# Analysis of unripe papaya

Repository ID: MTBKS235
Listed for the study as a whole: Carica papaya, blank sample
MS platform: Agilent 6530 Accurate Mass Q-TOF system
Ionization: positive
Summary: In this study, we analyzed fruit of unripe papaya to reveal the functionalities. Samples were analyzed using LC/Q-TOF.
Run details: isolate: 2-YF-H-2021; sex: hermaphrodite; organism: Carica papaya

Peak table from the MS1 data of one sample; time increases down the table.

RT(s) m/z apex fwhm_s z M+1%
2105 336.308 1.4e3 45 - -
2106 352.307 2.5e3 23 - -
2106 193.144 1.4e3 12 - -
2107 218.211 1.9e3 10 - -
2108 103.956 1.3e3 16 - -
2108 158.081 1.8e3 59 - -
2108 350.323 1.4e3 9 - -
2109 924.014 2.1e3 17 - -
2109 228.197 1.7e3 6 - -
2109 748.043 1.2e3 3 - -
2109 748.037 1.5e3 20 - -
2109 163.131 1.3e3 17 - -
2109 496.417 1.2e3 8 - -
2109 102.085 1.2e3 2 - -
2110 403.235 2.0e3 2 - -
2110 391.283 1.7e3 4 - -
2111 336.305 1.4e3 4 - -
2111 230.246 2.0e3 11 - -
2111 185.092 1.9e3 4 - -
2112 408.314 1.5e3 3 - -
2112 424.282 1.3e3 4 - -
2112 600.467 1.3e3 6 - -
2113 424.360 1.9e3 9 - -
2114 261.112 2.1e3 3 - -
2115 230.249 1.5e3 5 - -
2115 308.280 1.4e3 20 - -
2116 380.335 1.4e3 15 - -
2117 60.045 2.5e3 116 - -
2117 556.434 1.2e3 2 - -
2117 185.094 1.8e3 9 - -
2118 408.314 2.0e3 7 - -
2118 468.387 1.8e3 63 - -
2118 228.197 1.5e3 17 - -
2118 391.289 1.6e3 2 - -
2119 193.143 1.4e3 22 - -
2120 924.017 1.8e3 3 - -
2120 427.375 2.1e3 44 - -
2121 438.377 1.2e3 1 - -
2121 452.392 1.1e3 8 - -
2121 420.320 2.0e3 24 - -
2121 399.236 1.6e3 5 - -
2121 424.282 1.1e3 1 - -
2122 424.363 1.4e3 4 - -
2122 246.242 1.2e3 20 - -
2122 568.565 1.2e3 7 - -
2122 424.358 1.6e3 2 - -
2125 185.097 1.4e3 2 - -
2125 616.460 1.7e3 2 - -
2125 163.131 1.3e3 2 - -
2125 158.153 1.2e3 27 - -
2125 438.367 1.4e3 7 - -
2125 163.128 1.3e3 3 - -
2125 427.374 1.8e3 2 - -
2126 452.390 1.3e3 13 - -
2126 218.210 1.7e3 13 - -
2127 427.378 1.9e3 3 - -
2127 748.037 1.5e3 20 - -
2127 246.240 1.3e3 9 - -
2128 279.158 1.2e3 7 - -
2128 391.284 1.7e3 19 - -
2128 163.130 1.3e3 5 - -
2129 408.319 1.7e3 4 - -
2129 274.275 1.7e3 2 - -
2129 512.411 1.5e3 4 - -
2130 124.086 1.2e3 2 - -
2131 694.141 1.9e3 20 - -
2131 408.309 2.0e3 6 - -
2131 427.377 2.0e3 16 - -
2131 397.334 1.2e3 5 - -
2132 924.014 2.0e3 20 - -
2132 149.022 1.5e3 2 - -
2133 468.383 1.4e3 8 - -
2133 115.084 1.2e3 9 - -
2134 512.416 1.3e3 7 - -
2134 321.203 1.2e3 2 - -
2134 228.195 1.8e3 2 - -
2135 158.963 1.2e3 19 - -
2135 335.280 1.3e3 8 - -
2136 308.278 1.2e3 9 - -
2137 246.242 1.3e3 13 - -
2137 228.198 1.2e3 2 - -
2137 408.308 1.6e3 6 - -
2138 141.113 1.2e3 14 - -
2138 185.092 1.7e3 4 - -
2139 163.129 1.4e3 11 - -
2139 420.322 1.5e3 3 - -
2139 452.390 1.3e3 3 - -
2139 476.357 1.8e3 5 - -
2139 380.334 1.3e3 11 - -
2139 228.194 1.2e3 2 - -
2140 115.081 1.2e3 1 - -
2140 149.022 1.3e3 7 - -
2142 239.129 2.9e3 13 - -
2142 218.210 1.6e3 5 - -
2143 274.273 1.7e3 20 - -
2143 185.094 1.5e3 13 - -
2143 308.280 1.2e3 5 - -
2143 660.490 1.2e3 14 - -
2146 115.086 1.5e3 2 - -
2146 528.410 2.6e3 84 - -
2146 308.280 1.2e3 3 - -
2147 149.024 1.2e3 12 - -
2147 228.196 1.8e3 11 - -
2147 313.274 1.3e3 3 - -
2147 282.278 1.7e3 5 - -
2148 193.143 1.5e3 13 - -
2148 313.271 1.4e3 4 - -
2148 158.964 1.2e3 5 - -
2148 352.305 2.3e3 82 - -
2149 282.276 1.9e3 2 - -
2149 427.376 2.3e3 22 - -
2149 291.250 1.2e3 13 - -
2150 102.084 1.2e3 7 - -
2150 179.070 1.2e3 7 - -
2150 391.286 1.8e3 11 - -
2150 424.359 1.7e3 40 - -
2150 308.279 1.2e3 8 - -
2150 568.562 1.2e3 12 - -
2151 512.413 1.5e3 22 - -
2151 380.335 1.3e3 3 - -
2151 335.279 1.2e3 21 - -
2152 408.319 1.5e3 2 - -
2152 660.489 1.4e3 11 - -
2152 924.013 2.3e3 20 - -
2152 336.308 1.4e3 1 - -
2153 391.282 1.6e3 2 - -
2153 230.247 1.5e3 18 - -
2153 261.109 1.4e3 13 - -
2154 239.131 2.6e3 2 - -
2154 391.287 1.9e3 5 - -
2154 246.243 1.2e3 15 - -
2155 218.210 1.9e3 16 - -
2155 694.142 1.8e3 10 - -
2155 239.128 2.5e3 13 - -
2155 228.194 1.4e3 7 - -
2155 98.061 1.4e3 28 - -
2157 380.334 1.2e3 6 - -
2158 408.315 1.4e3 3 - -
2159 444.389 1.2e3 3 - -
2159 417.335 1.2e3 8 - -
2160 274.273 1.9e3 18 - -
2160 748.039 1.5e3 17 - -
2160 642.501 1.5e3 16 - -
2160 485.384 1.2e3 13 - -
2162 476.358 1.8e3 6 - -
2162 468.389 1.3e3 29 - -
2162 462.387 1.3e3 3 - -
2162 481.311 1.2e3 8 - -
2162 391.283 2.0e3 8 - -
2162 540.531 1.6e3 20 - -
2162 481.317 1.2e3 3 - -
2163 102.086 1.2e3 4 - -
2164 142.098 1.2e3 12 - -
2164 158.964 1.5e3 4 - -
2164 694.139 2.1e3 14 - -
2165 185.095 1.2e3 3 - -
2165 218.211 1.9e3 2 - -
2165 274.273 1.8e3 1 - -
2166 484.383 2.9e3 57 - -
2166 420.322 1.6e3 7 - -
2166 716.551 1.2e3 4 - -
2166 391.289 1.4e3 1 - -
2167 440.361 1.9e3 2 - -
2167 336.307 1.2e3 5 - -
2168 424.359 1.5e3 9 - -
2168 228.197 1.3e3 13 - -
2169 694.136 1.4e3 2 - -
2169 540.532 1.2e3 9 - -
2169 660.490 1.3e3 26 - -
2169 230.245 1.3e3 2 - -
2169 185.092 1.4e3 6 - -
2170 748.042 1.3e3 1 - -
2170 228.193 1.4e3 2 - -
2171 672.525 1.8e3 8 - -
2171 420.321 1.5e3 3 - -
2172 274.273 2.3e3 14 - -
2172 391.286 1.8e3 10 - -
2173 185.095 1.4e3 2 - -
2173 336.311 1.3e3 4 - -
2173 408.308 1.7e3 14 - -
2173 308.278 1.4e3 22 - -
2173 695.143 1.2e3 1 - -
2174 327.253 1.9e3 16 - -
2174 114.091 1.2e3 14 - -
2174 239.129 2.6e3 18 - -
2175 427.375 1.8e3 10 - -
2175 380.334 1.3e3 16 - -
2176 441.354 1.2e3 3 - -
2176 226.177 1.2e3 3 - -
2176 193.144 1.4e3 17 - -
2176 642.502 1.3e3 4 - -
2176 246.241 1.3e3 14 - -
2177 628.497 2.1e3 7 1 32
2177 408.358 1.3e3 4 - -
2177 924.015 2.1e3 20 - -
2178 115.085 1.5e3 34 - -
2178 600.463 1.2e3 2 - -
2178 420.318 1.2e3 5 - -
2179 336.310 1.3e3 16 - -
2180 391.284 1.9e3 6 - -
2180 142.098 1.2e3 11 - -
2181 218.210 1.5e3 20 - -
2182 424.361 1.3e3 5 - -
2182 512.414 1.3e3 13 - -
2183 748.038 1.6e3 16 - -
2183 420.319 1.5e3 13 - -
2184 452.390 1.2e3 7 - -
2184 391.281 1.6e3 4 - -
2185 308.279 1.3e3 6 - -
2185 584.473 2.2e3 9 - -
2186 408.308 1.5e3 2 - -
2186 239.128 2.4e3 3 - -
2187 158.081 1.3e3 32 - -
2187 489.389 1.1e3 2 - -
2189 391.283 1.7e3 2 - -
2191 403.234 1.2e3 5 - -
2191 396.331 2.5e3 22 1 32
2191 228.195 1.5e3 14 - -
2191 371.100 1.4e3 4 - -
2192 554.174 1.3e3 6 - -
2193 274.273 1.8e3 12 - -
2193 98.060 1.2e3 4 - -
2194 115.084 1.3e3 3 - -
2195 403.235 1.2e3 2 - -
2195 246.243 1.2e3 5 - -
2195 694.141 1.9e3 20 - -
2195 391.287 1.7e3 9 - -
2195 424.362 1.2e3 3 - -
2196 660.491 1.4e3 16 - -
2196 403.231 1.4e3 32 - -
2197 497.422 1.2e3 9 - -
2198 424.358 1.3e3 3 - -
2198 244.195 1.2e3 2 - -
2199 158.964 1.2e3 11 - -
2200 924.015 2.0e3 20 - -
2200 228.195 2.8e3 9 - -
2200 239.130 2.2e3 17 - -
2200 424.281 1.5e3 6 - -
2200 486.390 2.4e3 5 - -
2201 227.179 1.2e3 3 - -
2201 246.241 1.4e3 12 - -
2201 208.167 1.3e3 5 - -
2202 391.282 1.7e3 1 - -
2202 244.191 1.6e3 4 - -
2203 468.387 1.2e3 11 - -
2204 391.283 1.4e3 3 - -
2205 748.037 1.6e3 20 - -
2206 239.127 1.7e3 3 - -
2206 409.369 1.5e3 3 - -
2206 218.211 1.8e3 20 - -
2206 274.273 1.8e3 7 - -
2206 391.333 1.3e3 4 - -
2206 347.315 1.6e3 7 - -
2206 409.364 1.3e3 3 - -
2206 158.964 1.3e3 6 - -
2206 424.280 1.3e3 4 - -
2207 427.376 2.1e3 33 - -
2209 424.360 1.2e3 13 - -
2209 409.201 1.2e3 6 - -
2209 246.241 1.2e3 2 - -
2210 115.086 1.4e3 23 - -
2210 369.428 1.3e3 4 - -
2210 328.319 1.2e3 8 - -
2211 391.288 1.4e3 4 - -
2212 748.036 1.6e3 20 - -
2212 380.335 1.2e3 9 - -
2212 193.143 1.2e3 33 - -
2213 274.273 1.7e3 7 - -
2213 218.211 1.5e3 9 - -
2214 457.328 2.7e3 8 1 37
2214 924.015 2.0e3 20 - -
2214 473.304 1.9e3 6 - -
2214 399.325 1.4e3 5 - -
2215 308.278 1.2e3 1 - -
2215 158.963 1.3e3 16 - -
2216 239.128 2.1e3 7 - -
2216 694.142 2.0e3 9 - -
2216 488.390 1.2e3 2 - -
2217 436.348 1.7e3 2 - -
2217 486.385 1.4e3 2 - -
2217 424.281 1.3e3 10 - -
2218 274.272 1.9e3 3 - -
2218 616.462 2.0e3 78 - -
2218 408.308 1.8e3 10 - -
2219 308.279 1.2e3 12 - -
2220 486.390 1.7e3 8 - -
2222 274.274 1.7e3 5 - -
2222 218.209 1.4e3 4 - -
2222 142.097 1.2e3 12 - -
2223 660.489 1.2e3 9 - -
2223 417.338 2.0e3 10 - -
2223 227.179 1.2e3 3 - -
2224 424.358 1.4e3 7 - -
2224 488.395 1.3e3 3 - -
2227 408.307 1.9e3 6 - -
2227 246.243 1.3e3 2 - -
2229 694.140 2.1e3 12 - -
2229 218.211 2.1e3 6 - -
2229 274.272 1.7e3 5 - -
2229 158.963 1.3e3 3 - -
2230 396.332 2.5e3 58 - -
2231 391.286 1.9e3 10 - -
2231 924.018 1.8e3 1 - -
2232 424.359 1.4e3 13 - -
2232 244.190 1.3e3 4 - -
2232 408.360 1.2e3 2 - -
2233 408.307 1.8e3 3 - -
2233 468.387 1.2e3 8 - -
2233 488.391 1.3e3 8 - -
2234 660.490 1.4e3 19 - -
2234 246.241 1.2e3 19 - -
2235 417.337 1.7e3 9 - -
2235 748.030 1.3e3 4 - -
2235 572.436 2.4e3 8 - -
2236 419.316 2.0e3 25 - -
2236 391.285 1.8e3 19 - -
2237 408.309 1.8e3 4 - -
2237 468.383 1.3e3 3 - -
2238 427.377 2.1e3 42 - -
2242 460.365 1.5e3 4 - -
2242 403.231 1.3e3 16 - -
2243 484.385 2.6e3 30 - -
2243 408.309 1.8e3 3 - -
2243 419.316 1.6e3 16 - -
2243 748.038 1.5e3 15 - -
2243 488.392 1.2e3 10 - -
2244 193.143 1.5e3 9 - -
2244 239.129 2.2e3 13 - -
2246 440.354 2.4e3 2 - -
2247 408.312 1.8e3 2 - -
2248 193.142 1.3e3 15 - -
2248 424.284 1.2e3 6 - -
2249 519.406 1.2e3 2 - -
2250 308.276 1.2e3 3 - -
2250 518.405 2.4e3 7 - -
2251 460.362 1.6e3 5 - -
2252 924.021 1.9e3 2 - -
2253 424.357 1.3e3 5 - -
2254 274.273 1.8e3 19 - -
2254 239.129 1.9e3 28 - -
2254 391.283 1.7e3 3 - -
2254 440.354 2.2e3 1 - -
2254 352.305 1.6e3 33 - -
2255 460.363 1.6e3 5 - -
2256 218.210 1.8e3 17 - -
2257 408.315 1.6e3 2 - -
2258 246.242 1.3e3 9 - -
2259 158.962 1.2e3 1 - -
2260 391.286 1.6e3 6 - -
2260 924.014 1.9e3 18 - -
2260 142.098 1.3e3 32 - -
2260 660.490 1.3e3 15 - -
2262 574.542 1.2e3 2 - -
2264 660.486 1.2e3 3 - -
2265 694.141 2.1e3 20 - -
2265 572.434 2.1e3 19 - -
2266 408.308 1.7e3 9 - -
2266 246.242 1.2e3 5 - -
2268 391.284 1.5e3 20 - -
2270 393.206 1.3e3 6 - -
2270 424.356 1.2e3 5 - -
2270 748.038 1.6e3 20 - -
2270 660.490 1.2e3 8 - -
2271 228.193 1.2e3 3 - -
2271 158.964 1.5e3 13 - -
2272 274.272 1.9e3 3 - -
2272 419.317 1.2e3 10 - -
2274 427.377 1.9e3 21 - -
2275 239.128 1.6e3 1 - -
2276 142.098 1.1e3 16 - -
2277 656.514 1.9e3 18 - -
2278 660.490 1.3e3 5 - -
2278 158.963 1.2e3 15 - -
2279 440.357 2.4e3 67 - -
2279 368.423 1.7e3 5 - -
2280 408.314 1.6e3 2 - -
2280 218.210 1.7e3 10 - -
2281 748.038 1.6e3 20 - -
2281 130.159 1.6e3 12 - -
2281 424.356 1.3e3 5 - -
2282 694.141 2.1e3 20 - -
2283 424.362 1.2e3 2 - -
2283 246.242 1.4e3 11 - -
2284 352.307 1.2e3 5 - -
2285 130.158 1.3e3 2 - -
2286 572.433 2.2e3 25 - -
2286 163.077 1.5e3 3 - -
2287 239.128 1.8e3 12 - -
2287 660.493 1.2e3 16 - -
2288 130.159 1.6e3 18 - -
2289 484.384 2.1e3 43 - -
2289 228.194 1.2e3 2 - -
2291 408.310 1.9e3 7 - -
2291 246.242 1.4e3 8 - -
2291 424.359 1.2e3 7 - -
2292 239.131 1.7e3 4 - -
2292 368.423 1.6e3 18 - -
2292 142.097 1.5e3 7 - -
2292 574.538 1.4e3 29 - -
2292 141.114 1.2e3 3 - -
